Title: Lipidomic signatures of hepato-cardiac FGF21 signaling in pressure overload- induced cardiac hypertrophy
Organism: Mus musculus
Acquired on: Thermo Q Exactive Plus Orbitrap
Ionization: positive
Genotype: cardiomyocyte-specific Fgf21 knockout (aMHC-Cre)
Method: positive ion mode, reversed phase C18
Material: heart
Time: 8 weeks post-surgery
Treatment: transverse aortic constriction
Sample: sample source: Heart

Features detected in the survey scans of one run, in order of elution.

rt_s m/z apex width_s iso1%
940 207.1605 1.3e6 321 -
940 243.1897 1.2e6 305 -
940 285.3345 1.1e6 136 -
940 262.1550 9.2e5 204 -
940 573.4410 9.2e5 120 -
940 243.1857 8.8e5 144 -
940 310.2239 8.6e5 54 -
940 276.2263 7.8e5 32 -
940 262.2027 7.4e5 23 -
940 170.1371 7.3e5 21 -
949 162.1124 1.4e6 18 -
949 1048.8888 9.0e5 9 -
949 212.1476 7.3e5 7 -
951 705.5200 1.1e6 356 -
951 661.4936 1.1e6 287 -
953 275.1755 7.6e5 36 -
953 296.2444 7.4e5 12 -
953 346.2965 6.4e5 9 -
955 269.1761 9.4e5 41 -
955 924.6476 7.7e5 28 -
955 205.1614 7.2e5 18 -
955 236.2121 7.2e5 23 -
955 221.2013 7.1e5 12 -
956 793.5727 7.1e5 18 -
962 238.1994 6.8e5 14 -
962 236.1397 6.7e5 59 -
964 291.2372 6.4e5 46 -
965 255.1815 7.0e5 9 -
967 185.2014 5.9e5 18 -
969 224.1869 6.2e5 36 -
971 268.2383 7.1e5 37 -
971 924.6478 7.1e5 28 -
973 308.1968 7.1e5 34 -
973 529.4152 6.4e5 14 -
973 284.2122 6.0e5 16 -
980 257.1496 6.4e5 52 -
980 193.1612 6.4e5 16 -
985 255.1815 6.2e5 32 -
987 396.3322 6.5e5 32 -
989 256.1656 7.7e5 46 -
